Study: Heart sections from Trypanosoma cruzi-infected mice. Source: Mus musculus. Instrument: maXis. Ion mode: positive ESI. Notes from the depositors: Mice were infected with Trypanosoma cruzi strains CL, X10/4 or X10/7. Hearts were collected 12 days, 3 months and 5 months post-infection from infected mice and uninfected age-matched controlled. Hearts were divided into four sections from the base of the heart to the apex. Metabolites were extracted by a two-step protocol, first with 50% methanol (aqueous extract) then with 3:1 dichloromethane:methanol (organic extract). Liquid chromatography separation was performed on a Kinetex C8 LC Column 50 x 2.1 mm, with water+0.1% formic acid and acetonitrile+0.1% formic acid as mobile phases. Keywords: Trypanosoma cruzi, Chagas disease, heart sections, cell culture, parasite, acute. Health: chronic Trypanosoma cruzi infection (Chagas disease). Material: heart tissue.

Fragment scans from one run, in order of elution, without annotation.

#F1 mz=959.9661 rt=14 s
959.9661 100
661.8885 10
677.9980 10
410.4572 10
878.7668 10
679.6373 9
517.7771 8
826.9751 7
904.5792 7
339.9429 6
482.7624 6
501.7618 6
522.2946 6
351.4215 5
464.8258 5
878.8943 5
921.9862 4
948.5892 3
939.9977 3
955.7971 3

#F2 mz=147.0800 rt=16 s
84.0479 100
84.0846 26
130.0548 26
102.0586 6
130.0904 5

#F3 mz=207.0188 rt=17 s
184.0136 100
174.9919 40
139.9692 34
166.0008 26
202.0253 19
175.9969 18
181.9970 17
130.0825 14
149.0638 14
85.0313 13
184.9731 13
161.0303 13
174.0355 13
149.9918 12
104.1098 12
197.9756 12
88.0825 11
191.0135 11
86.0352 11
202.9814 11
156.9778 11
157.9863 11
146.9876 10
87.0340 9
141.0584 9
100.0255 9
120.0544 9
145.9787 8

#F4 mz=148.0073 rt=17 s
84.0476 100
84.0837 26
130.0530 11
85.0505 7
102.0596 6
85.0891 4
85.0321 3
107.0034 3

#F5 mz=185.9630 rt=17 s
174.9882 100
185.9647 25
156.9790 24
176.9887 13
175.9895 11
86.9967 10
138.9670 7
181.0071 6
167.0038 6
93.0611 5
132.9687 5
126.0233 5
149.9609 4
84.0848 4
164.9926 4
155.1210 3
166.9615 2
148.9574 2

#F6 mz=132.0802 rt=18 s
90.0587 100
132.0805 67
87.0593 17
87.0834 9
114.0696 6
91.0636 3
115.0534 3

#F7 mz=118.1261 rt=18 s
118.1268 100
100.1156 70
90.0962 7
85.0907 3
102.0942 3
99.9779 2
96.9888 2
101.1213 2
105.0054 2
86.9969 2

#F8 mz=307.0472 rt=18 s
307.0504 100
184.0143 45
242.9614 31
291.0193 22
206.0141 19
175.0049 17
181.0168 14
226.0358 14
236.9480 14
217.9996 13
222.9947 12
240.9812 12
283.0474 12
204.0209 12
152.9678 11
174.0404 11
187.0054 11
221.9945 11
231.0453 11
290.8485 11
154.9458 11
199.9967 11
132.0834 10
195.9839 10
273.0091 10
214.9717 10
146.9979 10
176.0057 10

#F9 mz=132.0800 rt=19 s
90.0584 100
132.0801 71
87.0590 12
87.0834 10
114.0697 4
86.1002 3
115.0524 3
105.0074 3
86.9972 2
86.0751 2

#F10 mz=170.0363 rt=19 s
134.0630 100
152.0755 51
137.0441 18
170.0357 14
119.0331 12
118.0427 12
124.0882 11
135.0687 10
106.0697 9
101.0205 9
84.9614 8
105.0503 7
147.0312 7
123.0139 6
97.0934 5
115.0282 5
151.0288 5
80.0513 4
86.9714 4
165.0141 4
79.0591 4
102.0263 4
105.0028 4
133.0376 4
83.0620 4
109.0303 4
154.1261 4
158.0509 4

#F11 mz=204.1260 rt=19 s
85.0319 100
204.1258 27
174.9892 10
144.1040 8
84.0841 8
156.9790 6
138.9674 3
184.0103 3
105.0098 3
103.0429 2
84.0477 2
86.0337 2
202.0293 2
175.9967 2

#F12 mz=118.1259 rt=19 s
118.1261 100
100.1153 49
105.0055 16
86.9959 13
101.1177 6
92.0310 6

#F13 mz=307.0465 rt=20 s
184.0132 100
199.9939 49
217.9987 31
181.9844 24
104.0034 20
185.0176 20
307.0470 19
276.9265 19
214.9759 18
174.9875 18
186.0213 16
202.0201 15
162.9958 14
281.9893 14
149.0341 14
200.0203 13
291.0179 13
236.9595 12
253.0340 12
289.0872 12
229.0992 11
158.9157 11
218.8713 11
122.0794 10
240.0453 10
256.0108 10
185.9851 10
125.0014 10

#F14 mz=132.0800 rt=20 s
90.0585 100
132.0803 72
87.0588 15
87.0825 8
114.0700 8
86.0997 4
86.9949 2

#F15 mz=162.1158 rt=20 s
162.1163 100
85.0318 36
103.0433 33
102.0947 26
121.0511 2
103.1018 1
137.0461 1
133.0387 1
130.9561 1
75.9527 1
120.9600 1
151.0484 1
156.9790 1
159.0918 1
84.0480 1
117.0161 1

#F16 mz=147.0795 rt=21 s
84.0479 100
130.0536 20
84.0837 14
102.0593 5
130.0901 3
85.0510 2

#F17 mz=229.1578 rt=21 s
229.1572 100
142.0899 43
114.0577 10
174.9861 8
96.0845 6
156.9767 5
138.9702 5
200.9998 4
114.0940 3
127.0280 3
207.0343 3
182.9946 3
184.0160 3
154.9457 3
143.0866 3
140.9676 2
203.0004 2
136.9366 2
176.9861 2
193.9662 2
204.9782 2
84.0900 2
100.0797 2
199.9903 2
84.0476 2
128.0527 2
147.9999 2
85.0293 2

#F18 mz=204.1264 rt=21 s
85.0322 100
204.1266 38
174.9895 34
156.9752 9
133.0323 6
145.0564 6
200.0048 6
84.0837 5
149.0314 5
121.0336 5
176.9887 4
85.0869 4
151.0498 4
198.0046 4
136.0680 4
120.0228 3
165.9805 3
136.9319 3
86.0340 3
105.0040 3
88.0410 3
144.1086 3
122.0389 3
182.0007 3
91.0236 3
96.9883 2
121.9538 2
84.9612 2

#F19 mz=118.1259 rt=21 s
118.1267 100
100.1157 46
88.0771 8
84.9616 6
99.0013 6
86.9932 5

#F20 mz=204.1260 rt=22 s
85.0318 100
174.9869 27
156.9774 15
204.1260 12
161.9816 7
176.9877 6
198.0074 5
144.1004 5
121.0353 5
145.0492 4
175.9925 4
133.0126 3
137.0503 3
170.0636 3
87.9969 3
105.0051 3
129.0776 3
126.9718 3
131.0222 3
138.9670 3
112.1169 3
103.0275 3
185.0179 3
157.9792 2
95.0902 2
130.9526 2
184.0133 2
136.0668 2

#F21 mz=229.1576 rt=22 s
229.1578 100
142.0886 67
174.9889 14
156.9744 12
114.0579 9
201.0033 8
124.0776 8
96.0853 7
176.9806 5
202.0311 5
136.0657 5
126.0965 4
143.0943 4
175.9839 4
182.9935 3
199.9810 3
122.0977 3
131.0224 3
132.0218 3
77.0130 3
116.9648 3
183.1845 3
121.0342 3
158.0517 3
172.0562 3
186.0162 3
122.0659 3
160.0463 3

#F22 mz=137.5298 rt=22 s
110.0382 100
119.0378 60
82.0423 28
94.0430 27
120.0412 11
128.0512 7
92.0272 6
118.9210 6
92.0530 6
83.0409 5
111.0419 4
109.0478 4

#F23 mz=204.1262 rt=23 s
85.0321 100
204.1265 21
156.9793 19
174.9882 15
145.0517 6
157.9816 5
136.9359 4
126.0281 4
197.9955 4
163.9866 4
103.0536 3
131.0223 3
163.0488 3
116.0264 3
159.0149 3
175.9822 3
109.0361 3
117.0240 3
130.0901 3
138.9696 3
140.8376 3
84.0512 3
84.0805 3
128.0699 3
133.0078 3
105.0061 3
97.0111 3
133.0392 3

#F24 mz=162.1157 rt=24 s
162.1165 100
85.0316 58
102.0947 17
116.0633 10
86.0359 7
137.9585 7
103.9398 6
132.9781 6
133.0116 6
103.0451 6
145.0537 6
148.0306 6
121.0361 5

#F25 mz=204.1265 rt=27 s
85.0318 100
204.1295 32
86.0355 11
84.0851 11
144.1080 8
117.9511 8
128.0637 6
131.9536 6
147.0803 6
151.0185 6
133.0088 5
100.0073 5
85.0800 5
83.0692 5
172.9841 4
119.0069 4
181.9537 4
131.0213 4
145.0175 4
121.0357 3
177.0141 3
139.0111 3
145.0552 3
120.9831 3
159.9209 3
113.0083 3

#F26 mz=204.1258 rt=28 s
85.0322 100
145.0530 15
86.9923 8
84.0864 8
98.0643 6
165.0148 6
93.0756 5
112.9939 5
169.0654 5
84.9596 5
105.0690 5
108.9618 4
123.0227 4
175.0742 4
141.0576 4
86.0349 4
90.9505 4
185.0568 4
83.0151 4
110.9783 4
122.0771 4
144.1056 4
83.0533 3
175.1288 3
103.0387 3
131.0222 3
136.9603 3
91.9604 2

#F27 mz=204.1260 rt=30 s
85.0316 100
204.1284 15
84.9622 13
86.9909 9
109.9796 9
97.0154 9
156.9820 9
78.9987 8
77.0108 8
121.0368 8
156.9985 8
154.9220 7
114.9731 7
168.9530 7
174.9874 7
113.9669 7
145.9753 7
159.0509 7
90.9514 6
184.9712 6
163.0328 6
135.9469 5
145.0524 5
129.0705 5
91.0558 4

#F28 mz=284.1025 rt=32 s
152.0591 100
153.0436 51
110.0386 13
135.0326 13
93.0105 9
86.1000 6
154.0457 6
252.1134 6
132.9991 5
188.9247 5
253.1172 5
109.0541 5
146.9985 5
136.0663 4
203.9365 4
258.9095 4
93.0728 4
110.9762 4
79.0574 4
84.9608 4
99.0490 4
179.9917 4
202.0294 4
128.0519 4
130.9706 4
135.0057 4
227.9420 4
119.0663 3

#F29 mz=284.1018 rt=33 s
152.0605 100
153.0446 36
84.0845 11
110.0376 10
134.0492 8
136.0608 8
85.0347 7
173.9903 6
175.0496 6
135.0318 6
135.0575 6
133.0891 5
265.1502 5
267.9438 5
111.0821 5
129.1072 5
89.0622 5
206.9468 5
118.9214 4
169.9361 4
85.0514 4
128.0495 4
136.1067 4
79.0605 4
143.0885 3
195.0544 3
243.1124 3

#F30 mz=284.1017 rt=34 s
152.0604 100
153.0437 42
135.0326 22
110.0370 13
127.1302 8
78.0069 6
261.0043 6
85.0321 6
119.0391 5
191.1733 5
238.0720 5
190.9583 5
211.9452 5
220.9070 5
204.0233 5
80.0270 5
81.0736 5
151.0174 5
199.0081 5
136.0439 5
284.1030 5
185.0829 4
257.1112 4
113.0646 4
152.0051 4
164.0621 4
79.0576 4
162.9101 4
